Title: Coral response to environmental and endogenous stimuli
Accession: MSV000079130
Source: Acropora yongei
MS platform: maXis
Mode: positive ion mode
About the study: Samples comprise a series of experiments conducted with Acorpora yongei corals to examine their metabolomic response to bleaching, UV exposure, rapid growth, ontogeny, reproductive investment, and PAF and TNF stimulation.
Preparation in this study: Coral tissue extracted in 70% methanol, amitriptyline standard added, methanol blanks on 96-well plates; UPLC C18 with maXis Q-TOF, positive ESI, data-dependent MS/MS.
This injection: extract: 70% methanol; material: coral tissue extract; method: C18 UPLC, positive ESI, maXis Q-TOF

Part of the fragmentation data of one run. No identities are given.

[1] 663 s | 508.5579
strong (>30%): 129.9860 136.1087 159.9721 194.0855 197.9781 236.9760 242.2876 257.2986 267.0590 269.9417 271.3070 281.1035 371.1605 463.2235 465.3505 506.3260 506.5753 506.7426

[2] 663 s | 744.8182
strong (>30%): 226.9510 336.9262 404.9156 472.9107 540.8819
medium (5-30%): 158.9643 200.9499 265.9663 294.9266 333.9496 362.9270 378.8901 401.3009 430.9189 469.9327 498.9074 507.3924 635.5691

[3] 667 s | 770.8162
strong (>30%): 158.9649 226.9495 294.9391 362.9254 430.9101
medium (5-30%): 227.9511 229.2209 240.9695 297.9886 337.9787 445.2589 498.8806 498.9127 540.8832 567.9193 710.5466 721.5649 769.1376

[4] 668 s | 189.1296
strong (>30%): 134.0949 149.1173
medium (5-30%): 134.9536 135.0955 146.0648 148.1116 150.1263 159.0872 160.1115 171.0969 173.1046 174.1302
weak (<5%): 133.0644 151.9043

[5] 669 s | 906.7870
strong (>30%): 226.9500 362.9233 430.9091 498.8993
medium (5-30%): 106.9501 158.9592 249.9619 265.9580 294.9269 363.9125 431.9092 432.9107 566.8798 567.8848 634.8684 702.8624 770.8576 838.8025

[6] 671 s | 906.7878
strong (>30%): 226.9484 362.9232 430.9126 498.8980 566.8813 634.8738
medium (5-30%): 158.9607 265.9622 294.9338 364.9306 479.3697 483.3256 499.8982 502.9069 770.8491 870.8123 903.6011 904.6151

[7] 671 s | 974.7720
strong (>30%): 226.9496 362.9204 430.9121 498.8962 566.8903 702.8546
medium (5-30%): 158.9617 294.9289 351.1398 477.3457 566.9512 609.2906 634.8716 636.8785 704.8570 812.8472 838.8440 972.6490

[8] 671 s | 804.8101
strong (>30%): 226.9486 294.9333 362.9195 430.9103 566.8717
medium (5-30%): 158.9556 216.9335 265.9622 295.9337 320.1277 421.8840 459.4373 498.9095 530.8896 605.9155 634.8745 702.8535 770.8339

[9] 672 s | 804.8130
strong (>30%): 226.9499 430.9106
medium (5-30%): 296.1196 362.9225 401.9362 431.2364 431.9255 498.9711 533.4670 540.8979 566.8902 608.8655 634.8900 650.8500 692.7562 702.8564 770.8527 770.9125

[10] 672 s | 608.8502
strong (>30%): 200.9534 226.9520 336.9276 404.9145 430.9200
medium (5-30%): 129.9864 158.9674 216.9138 237.1161 265.9663 279.2371 311.9315 345.2624 375.9350 401.9403 402.9437 582.8763 606.5155

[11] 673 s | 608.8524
strong (>30%): 200.9515 226.9493 265.9661
medium (5-30%): 129.9857 135.0056 158.9633 193.1161 202.9625 208.1412 232.9126 249.1500 336.9249 349.1384 362.9101 380.8951 405.9144 409.2613 576.8920

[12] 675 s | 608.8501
strong (>30%): 200.9529 336.9308
medium (5-30%): 158.9642 226.9502 249.1530 265.9600 270.9816 333.9452 362.9256 379.9190 404.9089 406.3433 430.9170 459.9219 469.9302 472.9002 538.0977 605.4633

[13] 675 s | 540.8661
strong (>30%): 200.9531
medium (5-30%): 129.9855 132.9929 158.9634 181.0853 198.9900 201.9553 226.9531 265.9561 268.9710 271.0410 294.9296 299.3137 310.9347 351.2834 355.2109 404.2078 468.3900

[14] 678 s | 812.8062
strong (>30%): 150.1271 226.9489 430.9143 540.8923 608.8644
medium (5-30%): 265.9599 283.0194 294.9341 336.9262 362.9503 404.9052 417.2115 444.8665 473.9374 498.9220 599.8597 676.8697 702.8578

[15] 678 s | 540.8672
strong (>30%): 200.9498 226.9475 265.9630
medium (5-30%): 106.9523 129.9868 135.0051 158.9605 169.1890 201.9601 230.9224 242.9142 263.0873 289.9957 336.9243 356.9732 406.8377 501.1844 520.1943

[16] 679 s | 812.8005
strong (>30%): 150.1253 226.9494 404.9138 472.8976 537.9058 540.8897
medium (5-30%): 134.0972 135.1062 265.9906 362.9185 401.9311 430.9082 442.2968 498.8900 566.8947 609.9030 676.8806 787.8418

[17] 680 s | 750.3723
strong (>30%): 226.9518 709.3790 710.3714 711.3784
medium (5-30%): 158.9552 270.9733 294.9305 323.2357 362.9288 391.3131 447.9105 451.1934 532.8754 573.2645 651.3332 693.8678 709.4757 710.1718

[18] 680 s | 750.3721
strong (>30%): 709.3782 710.3785 711.3730
medium (5-30%): 158.9626 166.1256 226.9531 248.1319 270.9710 307.1627 322.1322 352.8800 369.2038 430.9376 498.8985 666.8573 680.8400 709.6918 712.3915

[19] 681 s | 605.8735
strong (>30%): 200.9501 226.9485 265.9594
medium (5-30%): 118.9429 129.9866 158.9655 216.9177 231.9222 255.9356 298.8924 323.1546 336.9275 463.3191 503.3045 520.8815 583.5139 603.3884 603.6058

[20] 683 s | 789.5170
strong (>30%): 226.9519 243.9422 362.9286 379.9260 393.2927 430.9168 447.9047 786.5703
medium (5-30%): 135.0014 158.9612 276.1775 279.0944 312.9218 393.0362 446.9046 474.9312 490.9333 538.9263

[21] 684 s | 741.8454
strong (>30%): 226.9520 265.9628 336.9290
medium (5-30%): 158.9659 159.9674 200.9545 227.9498 268.9790 340.9549 362.9359 404.9140 434.8916 472.9117 473.9211 511.9070 534.9557 540.9009 667.8243

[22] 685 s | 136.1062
strong (>30%): 120.0812 121.0890
medium (5-30%): 106.0666 107.0875 118.0638 119.0760 122.0921 134.0966
weak (<5%): 73.0553 93.0695 95.0833 104.0632 107.0710 133.0846

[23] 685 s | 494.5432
strong (>30%): 158.9623 226.9459 242.2756 270.3253 288.9734 336.7971 355.2089 360.3246 362.9284 366.9012 387.2621 408.4220 431.3798 436.2047 439.2776 488.5248 492.3637 492.6861

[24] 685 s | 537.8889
strong (>30%): 200.9535
medium (5-30%): 129.9877 130.9921 132.9904 158.9651 174.9464 226.9530 230.9254 239.9733 240.1244 242.9313 265.9640 294.9960 349.1585 455.2371 506.3500 534.6021 535.3344

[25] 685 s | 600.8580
strong (>30%): 226.9498 362.9280 430.9066
medium (5-30%): 106.9496 158.9663 200.9582 216.1041 301.1393 303.9919 399.3112 420.8874 430.9707 498.9093 532.8732 538.4604 557.3122 566.9056 569.8796

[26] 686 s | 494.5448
strong (>30%): 158.9671 216.9236 226.9509 242.2854 244.9839 307.2164 446.0685 492.4202 492.5483
medium (5-30%): 227.9526 268.2999 321.0248

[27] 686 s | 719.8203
strong (>30%): 158.9625 226.9497 242.9226 310.9326 378.9053
medium (5-30%): 200.9532 243.9462 257.0053 308.2463 311.9277 312.0526 363.9256 404.9096 447.9325 515.8786 533.2077 608.8868 717.0860

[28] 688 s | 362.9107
strong (>30%): 158.9708 226.9624
medium (5-30%): 90.9822 160.9738 229.8250 230.0717 230.1208 231.0739 232.0682 240.0676 242.0671 263.1261 271.3178 335.1318 346.2512 361.2041

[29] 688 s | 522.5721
strong (>30%): 158.9776 184.9100 200.9595 215.0364 216.9317 242.2967 243.2953 270.3287 288.1693 310.1833 319.1752 457.3553 508.8679 519.3460 519.4095 520.3398 520.6099
medium (5-30%): 455.2466

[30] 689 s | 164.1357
strong (>30%): 120.1001 134.1174 135.1249
medium (5-30%): 94.0777 106.0776 121.1076 131.0941 132.1056 133.1117 136.1285 146.1251 148.1358 148.8515 149.1430 162.1465
weak (<5%): 149.1966 150.1486

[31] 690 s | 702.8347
strong (>30%): 226.9750
medium (5-30%): 158.9811 227.9791 294.9670 362.9637 363.9654 430.9573

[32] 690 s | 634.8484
strong (>30%): 226.9753
medium (5-30%): 158.9812 227.9761 294.9688 362.9623
weak (<5%): 430.9572

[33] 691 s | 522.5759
strong (>30%): 183.1134 210.1635 270.3395 458.4479 488.3849 517.3927 520.3531 520.6315
medium (5-30%): 181.9760 194.1029 200.9700 216.9447 307.1502 317.9307 465.2272 507.8398 518.6702 520.4258

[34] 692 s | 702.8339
strong (>30%): 226.9517
medium (5-30%): 90.9770 158.9645 227.9530 294.9420 350.1671 362.9273 430.9155
weak (<5%): 431.9178

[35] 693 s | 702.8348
strong (>30%): 226.9135 362.8677
medium (5-30%): 158.9365 227.9196 294.8910 430.8434
weak (<5%): 226.9572 228.9263 363.8741

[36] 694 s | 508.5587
strong (>30%): 129.9642 174.9022 193.0901 226.9139 242.8987 279.1157 282.2764 327.1762 371.1018 372.9865 373.0941 387.9533 391.1386 441.1287 453.2099 457.1797 506.4578
medium (5-30%): 506.3055

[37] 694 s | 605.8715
strong (>30%): 129.9717 200.9182 226.9124 265.9173 266.9215 336.8748
medium (5-30%): 197.9469 221.9429 231.0107 280.2206 303.9444 396.8265 469.2617 501.3162 501.4633 503.3366 517.2811 603.3935

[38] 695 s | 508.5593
strong (>30%): 107.9500 129.9624 158.9354 166.9613 174.9081 204.0296 222.0839 223.0904 226.9095 230.8913 248.1226 254.8856 256.2567 304.0987 317.1591 371.0996 397.0898 449.1198

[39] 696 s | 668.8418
strong (>30%): 158.9655 226.9503 362.9313 430.9078
medium (5-30%): 227.9526 228.9624 242.9251 307.0826 380.9139 394.8856 448.3814 464.1866 498.8933 533.4557 541.4261 566.8884 567.8761 579.8873

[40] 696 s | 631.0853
strong (>30%): 226.9506
medium (5-30%): 156.0069 158.9632 171.0903 200.9487 201.9654 217.8147 226.9852 235.1682 295.9486 362.9293 420.8844 430.9146 431.3400
weak (<5%): 311.9283 322.9089 611.5009 627.5551

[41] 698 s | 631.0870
strong (>30%): 158.9647 226.9529
medium (5-30%): 71.0536 90.9759 242.9826 290.1996 294.9378 359.2491 362.9323 441.8596 498.8860 498.9147 583.4912
weak (<5%): 216.9242 561.4872 575.3330 582.8568 628.4073

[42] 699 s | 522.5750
strong (>30%): 140.9579 158.9624 171.1123 226.9469 249.1576 270.3184 271.0950 297.1262 298.9161 325.3153 353.2090 362.9325 413.0608 418.2991 506.5385 519.2848 520.3239 520.5737

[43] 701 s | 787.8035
strong (>30%): 158.9626 226.9499 242.9250 310.9202 362.9243 379.9171 430.9150 447.9095
medium (5-30%): 227.9429 281.9274 336.9275 394.8789 402.2810 444.9323 446.8853 459.3709 513.1541 776.7479

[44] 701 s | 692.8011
strong (>30%): 158.9593 200.9491 216.9234 226.9490 336.9175 352.8935 362.9275
medium (5-30%): 106.9530 284.9172 305.2160 352.9242 352.9821 354.8954 404.9150 408.9102 421.8963 488.8737 617.4799

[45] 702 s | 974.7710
strong (>30%): 226.9495 362.9237 430.9114 498.8965 566.8879
medium (5-30%): 158.9642 294.9400 295.9382 401.9337 431.9110 566.3089 567.9011 582.8862 634.8753 702.8649 703.4623 703.5091 760.8284

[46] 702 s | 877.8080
strong (>30%): 226.9472 404.9218 469.9229 472.8975 537.9124
medium (5-30%): 158.9636 228.9502 292.2182 294.9406 308.9231 336.9252 362.9244 413.2641 540.8907 604.0773 608.8817 634.8817 744.8673

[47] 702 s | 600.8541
strong (>30%): 226.9493 362.9263 430.9109
medium (5-30%): 90.9752 109.9248 153.1440 158.9630 191.1021 200.9534 227.9584 243.9355 259.9125 294.9367 310.9097 432.8954 492.3384 498.8890 598.3825

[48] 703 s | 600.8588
strong (>30%): 226.9514 430.9123
medium (5-30%): 158.9645 200.9530 237.1355 242.9357 262.1836 295.9360 362.9240 379.9177 397.2211 462.8813 472.2799 498.9014 499.9161 532.5366 555.4283 566.8920

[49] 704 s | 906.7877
strong (>30%): 226.9515 362.9273 430.9130 498.9031
medium (5-30%): 98.9228 158.9602 294.9443 316.8876 353.2006 431.9257 465.2310 498.0759 499.9110 566.8947 634.8787 703.5105 704.5057 770.8367

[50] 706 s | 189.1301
strong (>30%): 134.0967
medium (5-30%): 107.0894 108.9053 135.0972 135.9604 145.0937 147.1003 148.1141 149.1199 150.1223 159.1052 160.1084 173.1067 174.1373 175.1393
weak (<5%): 175.1999

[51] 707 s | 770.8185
strong (>30%): 226.9588 362.9368 430.9257
medium (5-30%): 158.9674 294.9510 363.9370 498.9243 566.9086 568.9303 702.8902
weak (<5%): 179.0752 193.0867 525.9515 545.4075 700.5241

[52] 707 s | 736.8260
strong (>30%): 226.9576 430.9311 498.9202 566.9129 702.9031
medium (5-30%): 158.9688 184.0847 278.1176 324.0336 362.9363 367.1180 396.9206 433.3376 447.1550 459.9165 634.8663 733.5742 733.7359

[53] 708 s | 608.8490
strong (>30%): 129.9918 200.9576 226.9615 265.9730
medium (5-30%): 135.0056 158.9660 173.0230 197.9874 227.9622 242.9329 243.9541 268.9771 270.0095 295.9694 334.9760 381.1606 498.9403 606.4140

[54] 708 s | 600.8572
strong (>30%): 226.9590 362.9358 430.9380
medium (5-30%): 140.9572 158.9700 160.9707 242.9275 295.8530 326.9096 328.0693 338.9838 363.9366 430.8512 432.9192 466.2163 498.9186 527.4679 566.9059

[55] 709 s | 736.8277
strong (>30%): 158.9778 226.9712 362.9601 430.9538 566.9453
medium (5-30%): 227.9766 229.0296 265.9825 294.9688 393.9408 431.9657 498.9455 525.7005 527.9709 531.9257 634.9462 702.9326 733.7320

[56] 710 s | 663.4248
strong (>30%): 226.9868 495.3409 551.4127 552.4157 607.4819 608.4858
medium (5-30%): 200.9857 243.0626 328.1453 352.9630 430.9780 439.2716 457.2063 495.4328 496.3487 544.5631 552.5156 610.9475

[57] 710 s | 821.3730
strong (>30%): 685.5446 686.5452
medium (5-30%): 156.1756 200.9801 226.9879 362.9807 381.4168 404.9862 683.2386 687.5477
weak (<5%): 205.1065 291.2376 405.1158 420.3796 498.9849 566.0525 598.9298 819.7057

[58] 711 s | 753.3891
strong (>30%): 685.4985 686.4996
medium (5-30%): 158.9765 174.9522 223.1398 226.9740 238.9565 265.9884 336.9446 362.9517 469.9710 474.9519 498.9517 687.5068 704.5902 709.4451 712.4510 751.5796

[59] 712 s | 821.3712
strong (>30%): 685.5013 686.5085 687.5118
medium (5-30%): 145.9738 155.1774 162.1437 226.9734 362.9637 378.9286 391.9554 430.9621 469.9587 479.9661 486.8142 537.9521 537.9875 606.9456 685.3196

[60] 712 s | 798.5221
strong (>30%): 136.1238 158.9784
medium (5-30%): 137.1258 226.9720 235.1629 249.1762 268.9863 294.9809 325.9507 362.9612 430.9602 459.4228 472.9587 498.9784 556.9113 566.9520 685.4952 703.9459
